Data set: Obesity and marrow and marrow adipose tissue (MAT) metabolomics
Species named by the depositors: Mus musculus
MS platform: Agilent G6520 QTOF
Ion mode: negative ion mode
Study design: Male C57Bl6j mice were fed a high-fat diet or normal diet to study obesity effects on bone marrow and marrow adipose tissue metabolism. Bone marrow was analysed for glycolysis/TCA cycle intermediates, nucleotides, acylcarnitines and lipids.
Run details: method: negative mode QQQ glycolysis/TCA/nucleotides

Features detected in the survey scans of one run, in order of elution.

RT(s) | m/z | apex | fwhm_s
1709 | 402.998 | 1.6e3 | 104
1709 | 433.832 | 1.5e3 | 7
1709 | 686.719 | 1.4e3 | 6
1709 | 218.923 | 1.4e3 | 5
1709 | 812.653 | 1.4e3 | 5
1709 | 132.869 | 1.2e3 | 8
1709 | 472.790 | 1.2e3 | 6
1709 | 931.589 | 1.2e3 | 4
1709 | 220.920 | 1.1e3 | 4
1709 | 404.832 | 1.1e3 | 6
1709 | 866.610 | 1.0e3 | 4
1709 | 746.677 | 9.9e2 | 5
1709 | 594.781 | 9.9e2 | 6
1709 | 360.847 | 9.8e2 | 5
1709 | 351.861 | 9.2e2 | 7
1709 | 295.830 | 9.1e2 | 8
1709 | 254.909 | 9.1e2 | 7
1709 | 137.036 | 9.0e2 | 10
1709 | 565.264 | 8.9e2 | 9
1709 | 638.035 | 8.4e2 | 6
1709 | 416.824 | 8.1e2 | 4
1709 | 339.826 | 8.1e2 | 8
1709 | 159.847 | 8.0e2 | 15
1710 | 928.585 | 2.3e3 | 5
1710 | 886.627 | 2.3e3 | 5
1710 | 544.790 | 2.2e3 | 4
1710 | 946.594 | 2.2e3 | 5
1710 | 388.884 | 2.0e3 | 9
1710 | 622.767 | 1.9e3 | 5
1710 | 198.809 | 1.8e3 | 6
1710 | 1066.526 | 1.8e3 | 6
1710 | 470.789 | 1.7e3 | 9
1710 | 285.049 | 1.6e3 | 7
1710 | 684.736 | 1.4e3 | 5
1710 | 562.799 | 1.4e3 | 4
1710 | 175.830 | 1.3e3 | 11
1710 | 1126.493 | 1.3e3 | 4
1710 | 486.821 | 1.3e3 | 6
1710 | 760.712 | 1.3e3 | 5
1710 | 482.814 | 1.3e3 | 5
1710 | 411.817 | 1.2e3 | 6
1710 | 806.645 | 1.2e3 | 4
1710 | 377.800 | 1.2e3 | 9
1710 | 604.760 | 9.7e2 | 6
1710 | 130.088 | 9.3e2 | 8
1710 | 193.056 | 9.1e2 | 22
1710 | 188.983 | 8.6e2 | 11
1710 | 165.837 | 8.4e2 | 8
1710 | 417.011 | 8.2e2 | 6
1710 | 1010.564 | 7.9e2 | 5
1710 | 187.097 | 7.8e2 | 10
1711 | 180.991 | 2.0e3 | 22
1713 | 394.978 | 1.2e3 | 12
1713 | 460.234 | 1.0e3 | 20
1715 | 191.021 | 8.4e2 | 25
1716 | 259.923 | 1.4e3 | 17
1716 | 494.973 | 8.5e2 | 35
1716 | 434.297 | 7.7e2 | 9
1717 | 473.269 | 1.5e3 | 40
1717 | 341.034 | 1.1e3 | 26
1717 | 445.233 | 9.1e2 | 8
1717 | 309.103 | 8.8e2 | 9
1717 | 195.034 | 8.3e2 | 34
1718 | 257.927 | 2.0e3 | 45
1718 | 326.023 | 1.3e3 | 75
1719 | 233.060 | 9.2e2 | 8
1719 | 485.268 | 7.8e2 | 55
1720 | 446.239 | 1.0e3 | 5
1720 | 372.139 | 8.2e2 | 11
1720 | 329.927 | 8.0e2 | 10
1721 | 472.252 | 1.4e3 | 77
1721 | 474.254 | 1.2e3 | 16
1721 | 449.292 | 8.6e2 | 29
1721 | 664.332 | 8.3e2 | 12
1722 | 500.267 | 8.3e2 | 12
1722 | 241.219 | 8.2e2 | 29
1723 | 337.901 | 1.6e3 | 145
1723 | 284.270 | 1.2e3 | 29
1723 | 499.280 | 1.0e3 | 14
1723 | 585.343 | 9.6e2 | 84
1723 | 177.043 | 8.8e2 | 23
1724 | 673.347 | 1.1e3 | 82
1724 | 727.367 | 1.0e3 | 19
1724 | 208.072 | 8.3e2 | 13
1725 | 253.019 | 1.3e3 | 11
1725 | 621.323 | 1.2e3 | 86
1725 | 447.271 | 1.1e3 | 10
1725 | 390.249 | 7.9e2 | 15
1726 | 488.287 | 2.5e3 | 13
1726 | 504.292 | 1.3e3 | 10
1726 | 389.122 | 1.3e3 | 66
1726 | 304.065 | 9.6e2 | 15
1726 | 729.361 | 8.0e2 | 145
1727 | 407.282 | 1.8e3 | 75
1727 | 331.101 | 1.5e3 | 11
1727 | 346.094 | 8.5e2 | 19
1727 | 579.331 | 8.1e2 | 30
1728 | 329.095 | 1.3e3 | 26
1728 | 276.933 | 1.1e3 | 21
1728 | 458.225 | 1.0e3 | 34
1728 | 438.968 | 9.6e2 | 61
1729 | 325.185 | 1.5e3 | 28
1729 | 546.319 | 7.9e2 | 7
1729 | 499.276 | 7.8e2 | 11
1730 | 259.922 | 1.6e3 | 75
1730 | 219.846 | 9.5e2 | 23
1731 | 227.203 | 1.1e3 | 70
1731 | 208.075 | 1.0e3 | 7
1732 | 253.219 | 1.0e3 | 28
1732 | 665.336 | 8.4e2 | 79
1732 | 418.229 | 8.3e2 | 17
1733 | 531.297 | 1.2e3 | 76
1733 | 545.290 | 8.0e2 | 16
1734 | 356.997 | 1.3e3 | 75
1734 | 341.033 | 1.2e3 | 16
1734 | 249.978 | 7.7e2 | 4
1735 | 490.285 | 1.2e3 | 29
1735 | 390.131 | 9.4e2 | 27
1735 | 404.995 | 9.0e2 | 44
1736 | 637.347 | 9.4e2 | 11
1737 | 331.105 | 1.6e3 | 20
1737 | 290.909 | 1.5e3 | 94
1737 | 276.935 | 1.1e3 | 23
1737 | 119.021 | 1.1e3 | 41
1737 | 419.215 | 9.4e2 | 66
1738 | 329.095 | 1.4e3 | 34
1738 | 499.280 | 8.6e2 | 14
1738 | 664.336 | 7.9e2 | 38
1738 | 346.097 | 7.7e2 | 6
1739 | 288.068 | 1.2e3 | 115
1739 | 309.104 | 1.1e3 | 38
1739 | 446.239 | 9.8e2 | 25
1739 | 270.900 | 9.5e2 | 15
1739 | 289.097 | 8.4e2 | 24
1740 | 335.905 | 1.6e3 | 123
1740 | 490.279 | 1.1e3 | 15
1740 | 304.064 | 1.1e3 | 97
1740 | 317.097 | 1.0e3 | 32
1741 | 297.032 | 9.3e2 | 32
1742 | 332.920 | 1.4e3 | 39
1742 | 637.337 | 9.2e2 | 10
1742 | 474.253 | 8.6e2 | 6
1743 | 515.285 | 1.9e3 | 124
1743 | 504.286 | 1.4e3 | 29
1743 | 699.357 | 1.0e3 | 66
1744 | 502.262 | 1.4e3 | 60
1744 | 543.296 | 9.9e2 | 17
1744 | 445.246 | 9.1e2 | 11
1745 | 272.888 | 1.1e3 | 27
1745 | 505.283 | 9.9e2 | 8
1746 | 663.348 | 1.2e3 | 80
1746 | 491.277 | 1.0e3 | 7
1746 | 214.917 | 7.8e2 | 49
1747 | 727.368 | 1.0e3 | 14
1747 | 500.268 | 9.4e2 | 22
1747 | 532.308 | 8.0e2 | 15
1748 | 208.073 | 9.3e2 | 33
1748 | 545.301 | 7.8e2 | 12
1748 | 415.187 | 7.7e2 | 8
1750 | 330.978 | 2.2e3 | 41
1750 | 248.046 | 1.7e3 | 225
1750 | 505.279 | 1.3e3 | 69
1751 | 317.092 | 1.4e3 | 8
1751 | 212.931 | 1.3e3 | 105
1751 | 543.289 | 1.0e3 | 15
1751 | 516.279 | 9.5e2 | 10
1751 | 367.061 | 9.2e2 | 15
1751 | 449.287 | 9.0e2 | 10
1751 | 191.022 | 8.1e2 | 83
1751 | 397.871 | 7.8e2 | 17
1752 | 517.282 | 1.7e3 | 70
1752 | 250.979 | 1.2e3 | 6
1752 | 514.295 | 7.7e2 | 19
1753 | 119.018 | 1.1e3 | 6
1753 | 491.272 | 8.0e2 | 23
1754 | 136.892 | 1.5e3 | 236
1754 | 440.875 | 9.6e2 | 52
1754 | 285.102 | 7.8e2 | 10
1755 | 346.093 | 1.0e3 | 15
1755 | 249.975 | 9.9e2 | 23
1755 | 460.238 | 8.3e2 | 14
1755 | 388.134 | 1.7e3 | 119
1755 | 260.922 | 1.0e3 | 50
1756 | 250.982 | 1.3e3 | 74
1756 | 394.978 | 1.1e3 | 92
1756 | 177.040 | 9.8e2 | 27
1757 | 331.102 | 1.4e3 | 36
1757 | 390.130 | 1.1e3 | 55
1757 | 397.867 | 8.3e2 | 38
1757 | 358.160 | 7.9e2 | 8
1758 | 516.283 | 9.1e2 | 35
1758 | 474.250 | 8.1e2 | 8
1759 | 490.281 | 1.2e3 | 30
1759 | 136.935 | 1.1e3 | 90
1759 | 317.095 | 9.5e2 | 8
1759 | 346.095 | 9.1e2 | 50
1760 | 347.090 | 1.8e3 | 113
1760 | 380.909 | 1.0e3 | 58
1760 | 348.880 | 8.7e2 | 21
1761 | 198.956 | 1.5e3 | 191
1761 | 447.269 | 9.4e2 | 11
1761 | 446.243 | 8.8e2 | 22
1761 | 272.890 | 7.8e2 | 16
1762 | 372.138 | 9.5e2 | 49
1762 | 637.341 | 9.5e2 | 18
1762 | 195.034 | 9.0e2 | 73
1764 | 260.919 | 1.0e3 | 21
1764 | 177.044 | 1.0e3 | 14
1765 | 230.916 | 8.6e2 | 4
1765 | 753.378 | 8.2e2 | 60
1766 | 538.959 | 9.7e2 | 74
1766 | 241.218 | 9.6e2 | 68
1767 | 211.933 | 1.4e3 | 18
1767 | 332.918 | 1.3e3 | 79
1767 | 449.292 | 9.9e2 | 40
1767 | 474.258 | 8.8e2 | 14
1767 | 309.106 | 8.6e2 | 8
1767 | 174.059 | 7.9e2 | 46
1768 | 309.101 | 9.7e2 | 12
1769 | 257.925 | 1.5e3 | 6
1769 | 276.936 | 1.2e3 | 13
1769 | 530.311 | 1.2e3 | 37
1769 | 445.235 | 8.1e2 | 7
1769 | 253.219 | 8.1e2 | 44
1770 | 329.094 | 1.5e3 | 79
1770 | 473.271 | 1.3e3 | 32
1770 | 517.285 | 1.2e3 | 7
1770 | 727.363 | 1.2e3 | 124
1770 | 474.251 | 1.1e3 | 9
1770 | 471.258 | 7.8e2 | 33
1772 | 253.017 | 1.3e3 | 41
1772 | 317.092 | 9.5e2 | 19
1772 | 415.181 | 8.9e2 | 129
1772 | 458.227 | 8.8e2 | 7
1773 | 272.886 | 1.1e3 | 32
1774 | 311.171 | 2.2e3 | 124
1774 | 209.066 | 1.1e3 | 136
1774 | 155.947 | 1.0e3 | 29
1775 | 444.976 | 1.3e3 | 107
1775 | 293.180 | 1.0e3 | 91
1775 | 445.232 | 8.2e2 | 41
1776 | 261.059 | 1.8e3 | 97
1776 | 527.280 | 8.2e2 | 63
1777 | 341.034 | 1.2e3 | 42
1777 | 270.902 | 1.1e3 | 21
1777 | 460.234 | 9.2e2 | 43
1777 | 447.272 | 8.4e2 | 19
1779 | 338.900 | 1.2e3 | 33
1779 | 177.039 | 1.0e3 | 37
1779 | 285.102 | 8.4e2 | 14
1780 | 311.909 | 2.2e3 | 95
1780 | 194.908 | 1.9e3 | 72
1780 | 418.230 | 9.9e2 | 24
1780 | 297.030 | 8.8e2 | 34
1781 | 265.149 | 1.6e3 | 95
1781 | 230.988 | 1.5e3 | 36
1783 | 389.122 | 1.2e3 | 49
1783 | 531.292 | 9.7e2 | 23
1783 | 293.181 | 9.0e2 | 9
1784 | 517.285 | 1.2e3 | 6
1785 | 419.215 | 8.8e2 | 38
1785 | 423.096 | 8.0e2 | 25
1786 | 380.978 | 2.5e3 | 117
1786 | 447.263 | 8.5e2 | 15
1786 | 193.055 | 8.1e2 | 31
1788 | 212.931 | 1.3e3 | 115
1789 | 309.105 | 1.1e3 | 37
1790 | 430.976 | 1.4e3 | 130
1792 | 486.256 | 1.3e3 | 31
1792 | 473.260 | 9.7e2 | 16
1793 | 331.103 | 1.3e3 | 12
1793 | 276.933 | 1.1e3 | 86
1793 | 208.072 | 1.0e3 | 40
1793 | 227.202 | 9.7e2 | 27
1793 | 499.278 | 8.4e2 | 52
1793 | 438.967 | 8.4e2 | 39
1794 | 504.289 | 1.0e3 | 19
1794 | 635.354 | 9.8e2 | 9
1795 | 276.052 | 1.3e3 | 119
1795 | 272.888 | 1.2e3 | 21
1795 | 472.250 | 1.2e3 | 37
1795 | 297.156 | 9.7e2 | 97
1796 | 346.878 | 1.3e3 | 19
1796 | 502.266 | 9.8e2 | 7
1796 | 422.233 | 8.4e2 | 8
1799 | 341.032 | 1.1e3 | 21
1799 | 530.314 | 1.0e3 | 38
1799 | 250.042 | 7.9e2 | 9
1800 | 490.284 | 1.1e3 | 12
1801 | 338.897 | 1.1e3 | 32
1801 | 270.898 | 9.9e2 | 28
1801 | 663.345 | 9.5e2 | 9
1801 | 446.242 | 8.0e2 | 11
1802 | 447.266 | 9.4e2 | 8
1802 | 275.106 | 7.9e2 | 54
1803 | 250.982 | 1.2e3 | 31
1804 | 486.253 | 1.2e3 | 78
1804 | 309.101 | 9.3e2 | 14
1805 | 230.987 | 1.7e3 | 50
1806 | 316.065 | 1.5e3 | 193
1806 | 326.026 | 1.2e3 | 32
1807 | 637.344 | 9.4e2 | 27
1808 | 502.259 | 1.1e3 | 22
1808 | 490.281 | 8.2e2 | 10
1809 | 119.019 | 1.4e3 | 72
1809 | 356.996 | 1.1e3 | 39
1809 | 331.920 | 8.9e2 | 52
1809 | 538.962 | 8.7e2 | 45
1810 | 250.979 | 1.3e3 | 8
1810 | 346.883 | 1.0e3 | 7
1810 | 250.041 | 9.1e2 | 20
1811 | 458.230 | 8.3e2 | 17
1812 | 259.924 | 1.4e3 | 50
1812 | 471.261 | 8.1e2 | 56
1814 | 253.015 | 1.0e3 | 12
1816 | 346.879 | 1.3e3 | 52
1817 | 294.893 | 7.9e2 | 29
1818 | 290.909 | 1.5e3 | 156
1819 | 195.035 | 8.7e2 | 16
1819 | 416.270 | 8.2e2 | 49
1819 | 431.178 | 7.9e2 | 10
1819 | 446.238 | 7.9e2 | 11
1819 | 193.054 | 7.7e2 | 38
1820 | 460.234 | 8.1e2 | 7
1821 | 263.053 | 8.8e2 | 11
1821 | 673.345 | 7.7e2 | 43
1822 | 260.922 | 8.8e2 | 22
1822 | 671.339 | 8.4e2 | 31
1822 | 390.130 | 8.3e2 | 54
1822 | 504.285 | 8.2e2 | 14
1823 | 235.923 | 9.7e2 | 79
1823 | 440.875 | 8.7e2 | 117
1824 | 329.924 | 7.8e2 | 46
1825 | 326.027 | 1.0e3 | 5
1825 | 309.102 | 9.8e2 | 35
1825 | 505.279 | 8.8e2 | 39
1826 | 444.242 | 1.2e3 | 79
1826 | 341.035 | 1.2e3 | 54
1826 | 265.148 | 1.1e3 | 18
1826 | 257.820 | 1.0e3 | 69
1826 | 352.859 | 7.8e2 | 54
1826 | 155.948 | 7.7e2 | 65
1827 | 663.349 | 8.4e2 | 23
1828 | 515.289 | 1.4e3 | 11
1828 | 347.090 | 1.3e3 | 86
1828 | 517.279 | 1.2e3 | 42
1828 | 472.248 | 1.1e3 | 63
1828 | 317.092 | 9.5e2 | 26
1828 | 156.946 | 8.2e2 | 30
1829 | 288.070 | 9.0e2 | 20
1829 | 174.831 | 8.4e2 | 20
1831 | 261.059 | 1.6e3 | 9
1831 | 671.341 | 9.6e2 | 9
1831 | 297.030 | 7.7e2 | 27
1832 | 270.898 | 8.0e2 | 13
1834 | 276.054 | 1.1e3 | 32
1834 | 297.153 | 9.2e2 | 30
1835 | 250.981 | 1.1e3 | 94
1835 | 280.984 | 9.2e2 | 19
1836 | 488.282 | 1.4e3 | 22
1836 | 172.834 | 1.3e3 | 11
1836 | 329.097 | 1.0e3 | 21
1836 | 281.248 | 8.1e2 | 10
1838 | 335.904 | 1.6e3 | 78
1838 | 389.123 | 1.1e3 | 57
1838 | 462.269 | 1.1e3 | 64
1838 | 171.138 | 8.1e2 | 23
1838 | 637.341 | 7.8e2 | 23
1839 | 253.019 | 1.1e3 | 22
1839 | 177.042 | 9.6e2 | 51
1839 | 530.310 | 8.5e2 | 73
1839 | 671.336 | 8.3e2 | 37
1840 | 326.023 | 1.3e3 | 22
1841 | 331.102 | 1.2e3 | 9
1841 | 260.920 | 8.8e2 | 11
1841 | 253.221 | 8.1e2 | 7
1842 | 388.136 | 1.1e3 | 12
1842 | 272.885 | 1.1e3 | 18
1842 | 332.918 | 1.1e3 | 58
1844 | 311.909 | 2.1e3 | 83
1844 | 168.836 | 1.0e3 | 64
1845 | 227.202 | 9.9e2 | 42
1845 | 195.035 | 8.6e2 | 11
1847 | 338.899 | 1.1e3 | 91
1847 | 317.096 | 9.1e2 | 19
1847 | 473.264 | 8.6e2 | 16
1848 | 329.095 | 1.3e3 | 58
1848 | 402.998 | 9.6e2 | 60
1849 | 430.976 | 1.1e3 | 77
1849 | 304.065 | 1.0e3 | 59
1850 | 280.982 | 1.1e3 | 8
1851 | 270.900 | 8.2e2 | 13
1851 | 241.218 | 7.8e2 | 29
1852 | 330.980 | 1.3e3 | 8
1852 | 280.985 | 1.0e3 | 99
1853 | 444.243 | 1.1e3 | 9
1854 | 388.133 | 1.1e3 | 30
1854 | 502.259 | 8.4e2 | 20
1855 | 372.136 | 8.5e2 | 8
1856 | 444.242 | 1.2e3 | 61
